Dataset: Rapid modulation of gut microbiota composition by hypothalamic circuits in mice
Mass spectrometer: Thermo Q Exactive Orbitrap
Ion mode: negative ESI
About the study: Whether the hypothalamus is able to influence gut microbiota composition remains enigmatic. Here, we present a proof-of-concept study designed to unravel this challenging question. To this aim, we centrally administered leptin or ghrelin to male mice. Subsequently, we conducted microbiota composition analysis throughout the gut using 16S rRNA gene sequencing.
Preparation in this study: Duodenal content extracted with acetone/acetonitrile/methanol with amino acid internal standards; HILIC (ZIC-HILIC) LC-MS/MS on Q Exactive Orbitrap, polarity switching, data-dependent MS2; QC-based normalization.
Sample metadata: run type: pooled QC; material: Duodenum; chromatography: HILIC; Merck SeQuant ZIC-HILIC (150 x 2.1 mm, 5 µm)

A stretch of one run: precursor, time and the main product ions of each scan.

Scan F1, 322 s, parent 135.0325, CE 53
strong (>30%): 65.015 92.026 135.033
medium (5-30%): 51.964

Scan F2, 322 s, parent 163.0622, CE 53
strong (>30%): 50.930 91.992 138.064 144.132
medium (5-30%): 71.014

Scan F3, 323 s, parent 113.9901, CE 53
strong (>30%): 50.420 57.603 65.807 81.842 82.765 91.992

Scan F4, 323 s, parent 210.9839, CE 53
strong (>30%): 53.861 58.355 58.674 60.490 106.795 127.454 129.057 130.900 170.340

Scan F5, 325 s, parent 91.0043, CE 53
strong (>30%): 53.871 59.565 60.315 60.516 64.967 79.503 79.936

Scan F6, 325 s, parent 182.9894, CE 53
strong (>30%): 68.996
medium (5-30%): 112.987

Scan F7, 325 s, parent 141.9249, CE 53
strong (>30%): 62.934 80.170 99.927 109.935

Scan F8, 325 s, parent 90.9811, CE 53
strong (>30%): 56.153 70.574 75.946 76.373

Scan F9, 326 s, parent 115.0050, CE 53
strong (>30%): 50.103 52.316 62.121 64.079 75.085 76.512 86.994 92.176

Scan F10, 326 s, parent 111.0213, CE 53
strong (>30%): 50.586 55.063 59.170 60.444 64.001 64.586 64.687 84.309 91.993

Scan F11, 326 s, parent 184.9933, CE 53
strong (>30%): 68.996 114.990
medium (5-30%): 55.972 66.076 88.049 111.013 118.874

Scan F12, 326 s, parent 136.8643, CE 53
strong (>30%): 52.120 52.237 91.992 99.426 112.391 136.864

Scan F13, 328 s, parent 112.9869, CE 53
strong (>30%): 68.996
weak (<5%): 91.992 112.987

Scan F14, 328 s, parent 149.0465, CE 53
strong (>30%): 75.015 79.974 91.991 92.034

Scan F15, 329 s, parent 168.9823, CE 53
strong (>30%): 72.961 83.023 91.991 96.961 127.103

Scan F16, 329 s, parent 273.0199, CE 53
strong (>30%): 68.996 90.017 176.026 193.003 202.132

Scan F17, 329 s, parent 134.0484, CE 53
strong (>30%): 91.988 91.993 131.867 134.049

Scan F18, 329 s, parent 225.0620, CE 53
strong (>30%): 54.033 91.991 198.179 199.878

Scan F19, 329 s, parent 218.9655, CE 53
strong (>30%): 75.109 91.993 135.033
medium (5-30%): 120.833

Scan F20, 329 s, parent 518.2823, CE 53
strong (>30%): 81.954 91.992
medium (5-30%): 50.923 52.058 55.064 63.942 82.961 85.027 201.225 282.769 310.687 396.869 515.778

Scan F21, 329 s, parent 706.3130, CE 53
strong (>30%): 79.958 91.990 514.282
medium (5-30%): 53.042 383.652 516.169 634.970 663.858

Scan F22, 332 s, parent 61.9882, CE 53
strong (>30%): 61.988

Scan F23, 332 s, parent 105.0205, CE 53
strong (>30%): 72.994 105.021
medium (5-30%): 75.010 83.042 91.993

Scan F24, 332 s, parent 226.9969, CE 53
strong (>30%): 83.500 87.689 90.596 95.650 97.418 104.238 105.149 107.946 114.243 128.198 138.542 172.050 174.591 225.379

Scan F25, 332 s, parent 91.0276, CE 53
strong (>30%): 50.268 77.618

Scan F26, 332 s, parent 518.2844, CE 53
strong (>30%): 81.954 518.290
medium (5-30%): 81.962 82.962 91.990 167.952 176.089 242.926 303.033

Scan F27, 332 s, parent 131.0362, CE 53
strong (>30%): 85.740 88.615 96.620 104.482 110.132 116.319

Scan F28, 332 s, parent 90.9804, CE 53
strong (>30%): 53.590 72.116 79.466 79.569 86.699 88.110

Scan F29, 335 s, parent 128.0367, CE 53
strong (>30%): 128.037
medium (5-30%): 63.249 71.491 124.152

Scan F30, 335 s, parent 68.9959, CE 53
strong (>30%): 56.623

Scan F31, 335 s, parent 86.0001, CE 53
strong (>30%): 86.000
medium (5-30%): 56.940 64.635 71.046 74.671

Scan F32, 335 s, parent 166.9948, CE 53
strong (>30%): 68.996 89.879 91.992 96.698 101.632 120.465 132.757
medium (5-30%): 66.396 120.743

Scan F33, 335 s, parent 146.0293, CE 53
strong (>30%): 53.381 53.989 64.356 69.495

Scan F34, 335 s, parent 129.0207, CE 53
strong (>30%): 58.718 62.762 84.944 86.729 87.308 97.914 108.518

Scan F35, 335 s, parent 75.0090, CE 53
strong (>30%): 67.448 75.009

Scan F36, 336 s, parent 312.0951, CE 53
strong (>30%): 50.584 51.178 51.277 55.538 57.358 58.524 71.117 73.439 95.952 128.512 140.374 219.159 222.009 241.673

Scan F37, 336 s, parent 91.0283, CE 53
strong (>30%): 53.338 54.099 59.845 60.139 64.443 67.393 69.499

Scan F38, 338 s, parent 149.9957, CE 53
strong (>30%): 62.800 70.628 83.608 140.675 149.996
medium (5-30%): 55.460 76.474

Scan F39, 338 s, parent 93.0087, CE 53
strong (>30%): 64.007 65.015 71.273 93.010

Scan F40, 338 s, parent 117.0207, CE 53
strong (>30%): 73.030
medium (5-30%): 57.490 60.506 61.451 88.376 117.021

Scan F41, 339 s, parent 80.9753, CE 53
strong (>30%): 75.229

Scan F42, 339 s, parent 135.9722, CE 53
strong (>30%): 51.770 53.438 54.560 77.670 91.993 135.973

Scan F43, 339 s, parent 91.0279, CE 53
strong (>30%): 54.142 55.474 57.968 61.136 66.699 70.483 71.767 74.131

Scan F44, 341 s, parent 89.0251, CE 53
strong (>30%): 89.025
medium (5-30%): 71.014
weak (<5%): 54.878 65.842

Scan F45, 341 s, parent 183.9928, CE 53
strong (>30%): 68.996 69.999
medium (5-30%): 55.958 102.965 103.009 113.991 125.151 140.153 163.989

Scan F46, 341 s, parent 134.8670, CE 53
strong (>30%): 65.015 91.992 92.026 134.867

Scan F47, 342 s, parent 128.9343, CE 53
strong (>30%): 64.137 84.944 91.993 100.585

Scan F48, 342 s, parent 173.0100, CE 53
strong (>30%): 50.527 55.322 56.242 71.449 77.155 80.629 102.853

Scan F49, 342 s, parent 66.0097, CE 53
strong (>30%): 66.010
weak (<5%): 56.722 63.471

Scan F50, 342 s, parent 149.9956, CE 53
strong (>30%): 79.095 91.993 108.022
medium (5-30%): 58.941 73.886 74.032

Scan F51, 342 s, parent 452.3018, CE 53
strong (>30%): 63.090 91.988 91.993 113.922 222.889 413.763

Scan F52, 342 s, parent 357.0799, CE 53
strong (>30%): 54.718 58.269 91.994 204.188

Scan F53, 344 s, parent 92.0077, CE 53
strong (>30%): 55.700 57.882 60.948

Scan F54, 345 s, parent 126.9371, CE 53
strong (>30%): 82.947
medium (5-30%): 59.155 83.414 106.587 115.405

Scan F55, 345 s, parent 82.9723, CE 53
strong (>30%): 52.461 65.753 70.064

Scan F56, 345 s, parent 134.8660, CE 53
strong (>30%): 65.015 91.990 92.026 134.867

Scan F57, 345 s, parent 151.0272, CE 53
strong (>30%): 91.992
medium (5-30%): 63.745 64.524 64.830 79.779 82.647 84.001

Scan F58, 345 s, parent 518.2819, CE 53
strong (>30%): 81.954 518.289
medium (5-30%): 79.958 82.962 83.953 137.076 173.086 195.089 284.235 336.951

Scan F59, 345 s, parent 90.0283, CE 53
strong (>30%): 52.485 75.673

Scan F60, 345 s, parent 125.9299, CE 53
strong (>30%): 50.770 51.162 66.253 91.989 91.995
